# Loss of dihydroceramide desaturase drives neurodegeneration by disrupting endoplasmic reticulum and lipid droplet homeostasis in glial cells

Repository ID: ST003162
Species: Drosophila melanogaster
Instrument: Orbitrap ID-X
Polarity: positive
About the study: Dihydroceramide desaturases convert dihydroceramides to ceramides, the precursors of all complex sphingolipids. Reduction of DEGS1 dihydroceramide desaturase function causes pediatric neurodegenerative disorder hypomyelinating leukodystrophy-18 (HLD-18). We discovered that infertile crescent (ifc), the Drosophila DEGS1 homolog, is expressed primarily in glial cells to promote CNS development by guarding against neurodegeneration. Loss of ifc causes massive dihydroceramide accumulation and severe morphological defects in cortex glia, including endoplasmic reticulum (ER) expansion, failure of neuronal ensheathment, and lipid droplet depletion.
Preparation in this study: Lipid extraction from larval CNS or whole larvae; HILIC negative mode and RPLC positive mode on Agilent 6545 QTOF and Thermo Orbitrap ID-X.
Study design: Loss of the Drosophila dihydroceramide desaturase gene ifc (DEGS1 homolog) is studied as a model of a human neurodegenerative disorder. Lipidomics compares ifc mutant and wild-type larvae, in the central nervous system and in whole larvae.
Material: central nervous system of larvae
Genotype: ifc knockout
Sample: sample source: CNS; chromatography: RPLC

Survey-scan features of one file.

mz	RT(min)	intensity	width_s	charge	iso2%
891.016	15.58	5.2e4	7	-	-
927.499	15.58	4.4e4	5	1	-
1132.478	15.58	4.4e4	6	1	-
849.633	15.58	4.2e4	8	1	-
876.515	15.58	4.0e4	5	-	-
374.917	15.58	3.9e4	7	-	-
425.215	15.58	3.7e4	6	-	-
878.523	15.58	3.6e4	9	-	-
975.489	15.58	3.4e4	2	-	-
729.526	15.58	3.4e4	5	-	-
1086.458	15.58	3.2e4	5	-	-
881.502	15.60	3.9e4	9	-	-
923.487	15.60	3.6e4	6	1	-
1085.456	15.60	3.5e4	6	-	-
787.065	15.61	3.1e4	6	-	-
522.597	15.61	2.2e5	11	-	-
864.640	15.61	1.7e5	6	-	-
860.516	15.61	3.5e4	10	-	-
628.500	15.61	3.1e4	25	-	-
886.622	15.63	5.1e4	5	1	-
865.644	15.64	8.2e4	6	1	-
936.567	15.64	4.4e4	17	-	-
1112.781	15.64	3.0e4	6	-	-
1008.471	15.66	8.3e4	11	1	-
1034.797	15.67	6.8e4	7	1	31
986.489	15.68	1.3e5	9	1	18
854.489	15.68	5.3e4	9	1	-
917.485	15.68	5.2e4	5	-	-
686.182	15.68	3.7e4	5	-	-
1002.455	15.68	3.6e4	5	-	-
1030.453	15.68	3.6e4	6	1	-
520.333	15.68	3.2e4	15	-	-
835.608	15.68	1.1e5	7	-	-
788.500	15.68	8.7e4	7	1	-
851.635	15.68	8.6e4	5	1	-
517.903	15.68	4.4e4	5	-	-
1151.780	15.68	4.3e4	2	-	-
911.468	15.68	4.0e4	6	-	-
718.538	15.68	3.8e4	7	-	-
719.541	15.68	3.0e4	7	-	-
933.451	15.68	2.9e4	3	-	-
1470.049	15.69	3.0e4	6	-	-
804.613	15.70	7.8e4	6	1	-
848.475	15.70	6.6e4	8	1	-
875.648	15.70	1.6e5	7	1	-
826.492	15.70	1.5e5	9	1	22
1448.068	15.70	1.4e5	6	1	55
1266.874	15.70	5.7e4	5	1	33
706.562	15.70	3.7e4	4	-	-
1215.768	15.71	9.1e4	6	1	40
756.554	15.71	6.5e4	6	-	-
813.535	15.71	6.1e4	3	-	-
840.655	15.71	5.6e4	3	1	-
793.633	15.71	4.6e4	6	-	-
1471.054	15.71	4.1e4	3	-	-
197.135	15.71	3.5e4	6	-	-
889.664	15.72	1.6e5	6	1	14
1280.890	15.72	1.6e5	4	1	41
964.507	15.72	1.3e5	8	1	-
1294.906	15.72	7.2e4	4	1	55
1231.741	15.72	5.7e4	6	-	-
651.567	15.72	3.4e4	10	-	-
1478.545	15.72	3.4e4	4	-	-
904.420	15.72	3.6e4	10	-	-
845.602	15.72	3.4e4	6	1	-
729.465	15.73	4.7e4	5	-	-
1441.018	15.73	3.4e4	4	-	-
772.585	15.73	6.8e4	6	-	-
1401.987	15.74	1.4e5	6	1	-
747.573	15.74	1.1e5	8	-	-
690.471	15.74	8.5e4	8	1	-
577.519	15.74	6.9e4	6	1	-
551.494	15.74	5.4e4	6	-	-
775.463	15.74	5.1e4	7	-	-
1232.746	15.74	4.8e4	7	-	-
763.596	15.74	4.5e4	7	-	-
734.544	15.74	4.5e4	5	1	-
794.591	15.74	4.3e4	5	-	-
1254.848	15.74	3.2e4	7	-	-
1322.886	15.74	3.1e4	6	-	-
757.550	15.75	7.3e4	4	-	-
690.552	15.75	7.1e4	5	-	-
728.462	15.75	7.9e4	9	-	-
796.441	15.75	5.6e4	8	1	-
766.559	15.76	1.1e5	6	1	-
1423.969	15.76	4.4e4	6	1	49
773.588	15.76	4.0e4	5	1	-
636.520	15.77	1.9e5	5	1	-
866.471	15.77	1.4e5	8	1	-
910.435	15.77	1.1e5	9	-	-
774.459	15.77	1.0e5	7	-	-
797.466	15.77	5.5e4	8	-	-
1383.015	15.77	5.5e4	5	-	-
706.598	15.77	5.5e4	6	1	-
694.519	15.77	5.1e4	6	-	-
720.554	15.77	4.7e4	8	1	-
1403.994	15.77	4.4e4	6	1	-
820.451	15.77	4.3e4	8	-	-
290.269	15.77	3.0e4	26	-	-
888.452	15.77	1.5e5	9	1	17
932.416	15.77	6.5e4	7	1	-
834.514	15.77	5.4e4	9	-	-
750.445	15.77	3.1e4	9	1	-
791.449	15.78	3.7e4	9	-	-
911.438	15.78	4.2e4	7	1	-
926.400	15.78	3.3e4	7	1	-
819.448	15.79	9.4e4	7	-	-
802.458	15.79	4.8e4	8	1	-
954.399	15.79	3.3e4	5	-	-
589.461	15.81	3.2e4	11	1	-
770.614	15.82	8.9e4	5	1	-
802.559	15.82	3.6e4	6	1	-
864.525	15.82	3.5e4	9	-	-
327.895	15.82	3.0e4	6	-	-
728.522	15.83	3.8e4	5	1	-
220.935	15.84	1.2e5	6	-	-
242.917	15.84	8.1e4	5	-	-
982.530	15.84	7.8e4	5	1	19
891.544	15.84	7.3e4	5	-	-
1004.512	15.84	5.6e4	4	1	-
874.554	15.84	5.1e4	4	1	-
418.881	15.84	4.6e4	5	-	-
396.899	15.84	4.6e4	6	-	-
440.863	15.84	3.2e4	4	-	-
892.544	15.84	7.4e4	6	-	-
573.440	15.84	3.2e4	5	-	-
784.619	15.87	4.0e4	8	1	-
784.627	15.88	5.2e4	8	1	-
871.690	15.88	4.0e4	10	1	-
1406.021	15.88	6.4e4	5	1	45
788.597	15.88	3.8e4	3	-	-
822.541	15.89	3.9e4	7	-	-
842.638	15.89	1.8e5	5	1	18
800.475	15.89	1.3e5	13	-	-
531.351	15.89	4.1e4	25	-	-
735.496	15.89	3.7e4	2	-	-
572.395	15.89	3.2e4	17	-	-
1402.042	15.91	1.7e5	5	1	-
761.580	15.91	1.7e5	13	1	-
210.134	15.91	1.2e5	41	-	-
754.478	15.91	1.2e5	13	-	-
802.607	15.91	1.0e5	3	-	-
893.490	15.91	1.0e5	5	-	-
1423.020	15.91	6.3e4	7	-	-
774.576	15.91	5.6e4	4	1	22
751.652	15.91	5.1e4	6	-	-
789.611	15.91	5.1e4	13	1	-
1474.082	15.91	4.4e4	10	1	-
916.474	15.91	4.1e4	12	-	-
1457.028	15.91	4.0e4	5	-	-
1425.027	15.91	3.5e4	6	-	-
1066.763	15.91	3.5e4	2	-	-
556.530	15.91	3.4e4	13	-	-
786.468	15.91	3.2e4	6	-	-
1158.255	15.91	3.1e4	2	-	-
432.388	15.91	3.1e4	48	-	-
1417.039	15.91	3.1e4	3	-	-
1478.007	15.91	3.0e4	3	-	-
666.553	15.92	1.7e5	6	-	-
760.559	15.92	6.4e4	3	1	-
801.478	15.92	5.3e4	14	-	-
765.667	15.92	4.6e4	7	-	-
1428.533	15.93	3.2e4	4	-	-
1401.039	15.94	1.6e5	7	-	-
1326.079	15.94	1.3e5	5	1	38
750.648	15.94	1.1e5	7	-	-
764.664	15.94	1.0e5	6	-	-
747.496	15.94	6.7e4	7	1	-
1424.024	15.94	5.6e4	7	-	-
862.492	15.94	5.3e4	6	-	-
1348.060	15.94	4.9e4	5	1	-
769.477	15.94	4.1e4	7	1	-
839.507	15.95	5.2e4	7	-	-
701.499	15.96	5.2e4	6	1	-
883.471	15.96	5.2e4	8	-	-
861.489	15.96	1.1e5	8	-	-
775.495	15.96	3.1e4	8	-	-
792.485	15.98	4.2e4	7	1	-
905.453	15.98	3.9e4	5	1	-
208.181	15.98	3.7e4	23	-	-
460.269	15.99	1.2e5	60	-	-
1020.781	15.99	6.4e4	7	1	-
594.509	15.99	6.2e4	4	1	-
575.445	15.99	4.2e4	5	-	-
796.629	16.00	8.5e4	5	1	-
794.554	16.00	6.7e4	5	1	-
566.478	16.00	5.0e4	5	1	-
614.484	16.00	4.5e4	52	-	-
1196.236	16.00	3.9e4	2	-	-
749.545	16.00	3.6e4	19	-	-
1150.730	16.00	3.4e4	4	-	-
1145.774	16.00	3.3e4	9	-	-
571.430	16.00	3.0e4	7	-	-
511.396	16.00	3.4e4	7	-	-
702.535	16.01	4.7e4	5	-	-
251.223	16.01	3.0e4	14	-	-
768.551	16.02	3.8e4	7	1	-
510.895	16.02	5.9e4	7	-	-
717.563	16.02	3.9e4	4	-	-
1456.023	16.03	9.6e4	5	-	-
952.415	16.03	5.7e4	7	-	-
755.481	16.03	4.9e4	13	1	-
741.513	16.03	4.6e4	8	-	-
823.460	16.03	3.9e4	7	-	-
461.273	16.03	3.8e4	36	-	-
722.506	16.03	3.5e4	18	-	-
829.477	16.03	3.3e4	8	-	-
974.749	16.03	3.1e4	5	-	-
717.488	16.04	3.3e4	3	-	-
892.486	16.05	1.6e5	14	-	-
828.473	16.05	1.0e5	6	-	-
822.457	16.05	8.6e4	14	-	-
823.482	16.05	8.2e4	16	1	-
1476.000	16.05	8.0e4	6	1	46
1172.801	16.05	7.0e4	8	1	34
930.437	16.05	6.5e4	8	1	27
776.460	16.05	5.9e4	12	-	-
817.465	16.05	5.5e4	7	-	-
818.445	16.05	3.8e4	8	-	-
678.479	16.05	3.3e4	12	-	-
845.464	16.05	1.7e5	8	1	-
936.450	16.05	1.6e5	9	1	15
582.473	16.05	1.3e5	5	1	-
958.431	16.05	1.1e5	8	1	15
980.414	16.05	6.7e4	7	1	-
839.447	16.05	5.6e4	7	1	-
659.492	16.05	4.6e4	7	-	-
1144.771	16.05	4.5e4	10	-	-
1497.981	16.05	3.8e4	6	1	-
668.619	16.06	6.8e4	9	1	-
974.399	16.06	4.0e4	7	-	-
907.434	16.06	3.4e4	9	1	-
226.191	16.06	3.3e4	13	-	-
1317.975	16.06	3.1e4	5	1	50
1149.727	16.07	3.2e4	7	-	-
553.390	16.09	4.4e4	11	-	-
659.993	16.09	3.4e4	6	-	-
374.917	16.12	3.0e4	10	-	-
646.544	16.14	1.9e5	6	1	10
660.560	16.14	1.2e5	5	1	-
253.239	16.14	1.2e5	13	-	-
396.899	16.14	6.8e4	31	-	-
574.523	16.14	3.2e4	4	-	-
559.439	16.15	2.0e5	6	1	6
726.588	16.15	1.2e5	5	1	16
520.485	16.15	5.8e4	38	-	-
581.421	16.15	4.7e4	6	1	-
604.497	16.16	1.9e5	6	1	9
632.528	16.16	5.9e4	7	-	-
617.492	16.16	4.5e4	5	1	-
603.477	16.17	3.6e4	6	-	-
854.489	16.19	5.6e4	7	1	-
956.453	16.19	5.4e4	7	-	-
787.596	16.19	5.3e4	5	-	-
491.434	16.19	3.9e4	23	-	-
1000.415	16.19	3.5e4	8	-	-
940.484	16.19	1.5e5	7	1	-
871.479	16.19	1.4e5	7	1	17
962.466	16.19	1.2e5	7	-	-
826.491	16.19	6.5e4	6	1	-
844.662	16.19	6.4e4	6	1	-
829.643	16.20	1.5e5	6	1	14
918.502	16.20	8.0e4	6	1	-
849.497	16.20	7.3e4	6	-	-
621.528	16.20	5.9e4	5	1	-
780.493	16.20	5.4e4	7	1	-
978.432	16.20	4.9e4	6	-	-
802.476	16.20	4.2e4	7	1	-
601.519	16.21	1.3e5	7	1	-
1484.068	16.21	1.1e5	4	1	43
984.447	16.21	9.4e4	7	1	19
848.472	16.21	6.6e4	6	-	-
662.572	16.21	5.2e4	5	1	-
843.481	16.21	4.7e4	5	-	-
865.463	16.21	4.3e4	7	1	-
664.624	16.21	3.3e4	10	1	-
963.469	16.21	5.1e4	7	-	-
502.316	16.21	4.6e4	37	-	-
620.525	16.22	1.4e5	5	-	-
843.658	16.22	1.4e5	6	-	-
592.494	16.22	1.1e5	6	1	-
1006.430	16.22	5.6e4	7	1	-
718.575	16.22	5.5e4	6	1	-
597.449	16.22	4.8e4	7	1	-
541.539	16.22	4.7e4	10	-	-
849.476	16.22	3.5e4	5	-	-
225.207	16.23	1.7e5	27	-	-
447.396	16.23	7.5e4	45	-	-
850.501	16.23	3.1e4	7	-	-
540.535	16.24	1.3e5	10	-	-
747.646	16.24	7.4e4	6	1	16
930.724	16.26	3.8e4	5	1	-
794.554	16.28	4.8e4	6	-	-
220.935	16.28	1.9e5	33	-	-
534.486	16.28	5.4e4	5	-	-
462.845	16.28	4.2e4	21	-	-
434.846	16.28	3.4e4	20	-	-
514.510	16.30	3.1e4	5	-	-
687.544	16.31	1.4e5	6	1	-
418.881	16.31	8.1e4	30	-	-
440.863	16.32	7.1e4	20	-	-
327.895	16.32	6.3e4	21	-	-
753.607	16.32	5.4e4	5	1	-
264.899	16.32	4.9e4	21	-	-
255.945	16.32	4.8e4	47	-	-
304.888	16.33	3.1e4	31	-	-
752.603	16.34	1.0e5	5	-	-
242.917	16.34	1.5e5	31	-	-
692.522	16.37	7.4e4	8	1	-
748.486	16.37	4.7e4	6	1	-
282.905	16.37	3.4e4	37	-	-
726.504	16.38	1.1e5	6	1	10
288.922	16.41	3.9e4	25	-	-
433.358	16.41	3.0e4	26	-	-
650.512	16.43	2.9e4	9	1	-
632.528	16.45	4.1e4	5	1	-
765.523	16.45	2.0e5	6	-	-
756.552	16.45	8.8e4	8	1	-
871.480	16.45	6.6e4	6	1	-
829.643	16.45	5.3e4	6	1	-
940.484	16.45	5.2e4	6	1	-
962.466	16.45	4.5e4	6	-	-
984.447	16.45	3.9e4	6	-	-
843.659	16.46	4.7e4	5	1	-
601.519	16.46	3.6e4	6	1	-
786.502	16.47	1.7e5	6	1	-
849.497	16.47	3.2e4	6	1	-
886.697	16.49	5.1e4	5	-	-
682.562	16.50	1.7e5	5	1	9
710.593	16.50	9.1e4	6	1	16
224.907	16.50	3.4e4	20	-	-
752.520	16.52	6.2e4	7	1	-
790.248	16.53	1.5e5	5	1	46
817.259	16.53	7.0e4	4	1	48
718.538	16.54	4.4e4	7	1	-
909.544	16.54	3.6e4	5	1	-
910.637	16.55	5.2e4	5	1	25
818.279	16.55	5.0e4	6	1	45
887.562	16.55	8.8e4	5	1	21
605.550	16.56	7.7e4	5	1	-
865.580	16.58	6.9e4	5	1	-
935.528	16.58	5.0e4	5	-	-
880.620	16.58	4.4e4	33	-	-
889.522	16.58	3.0e4	8	-	-
449.327	16.58	2.9e4	3	-	-
880.538	16.59	3.8e4	2	-	-
893.541	16.59	3.6e4	10	-	-
952.521	16.60	6.7e4	10	-	-
925.503	16.60	6.3e4	8	-	-
918.541	16.60	6.3e4	7	-	-
862.531	16.60	5.2e4	6	-	-
1247.833	16.60	4.8e4	3	-	-
843.526	16.60	4.2e4	5	-	-
1087.471	16.60	4.0e4	10	-	-
383.321	16.60	3.9e4	4	-	-
952.577	16.60	3.8e4	5	-	-
333.335	16.60	3.3e4	9	-	-
980.512	16.61	2.2e5	8	1	20
861.705	16.61	1.8e5	6	-	-
844.537	16.61	1.7e5	7	1	18
840.525	16.61	1.6e5	7	-	-
698.509	16.61	1.1e5	6	1	-
881.540	16.61	1.1e5	6	2	-
912.524	16.61	9.3e4	6	1	-
665.583	16.61	8.6e4	12	1	-
1192.800	16.61	7.1e4	5	1	38
996.479	16.61	6.9e4	7	-	-
772.579	16.61	6.7e4	6	-	-
974.497	16.61	6.0e4	8	1	-
880.541	16.61	6.0e4	4	-	-
1234.826	16.61	5.9e4	1	-	-
929.514	16.61	4.8e4	8	-	-
1250.336	16.61	4.4e4	2	2	-
383.823	16.61	4.3e4	2	-	-
908.512	16.61	3.5e4	5	-	-
817.064	16.61	3.2e4	2	-	-
1269.813	16.61	3.0e4	2	-	-
946.505	16.61	3.0e4	9	-	-
765.635	16.62	1.6e5	6	1	14
772.077	16.62	1.5e5	6	1	-
890.620	16.62	9.4e4	6	1	-
779.558	16.62	7.9e4	6	2	-
1220.831	16.62	6.9e4	3	1	46
936.548	16.62	5.9e4	6	1	-
1205.345	16.62	5.4e4	3	-	-
1151.364	16.62	4.9e4	5	2	-
1163.859	16.62	4.4e4	4	2	-
878.531	16.62	4.3e4	6	2	-
1156.475	16.62	3.9e4	2	-	-
800.544	16.62	3.7e4	5	-	-
1436.104	16.62	3.6e4	3	-	-
1261.328	16.62	3.5e4	5	2	-
935.019	16.62	3.4e4	5	-	-
977.506	16.62	3.0e4	6	-	-
968.672	16.62	3.0e4	20	-	-
761.620	16.62	1.4e5	6	-	-
1162.354	16.62	9.6e4	3	2	-
677.559	16.62	6.8e4	13	1	-
893.033	16.62	6.4e4	6	-	-
871.050	16.62	5.3e4	3	-	-
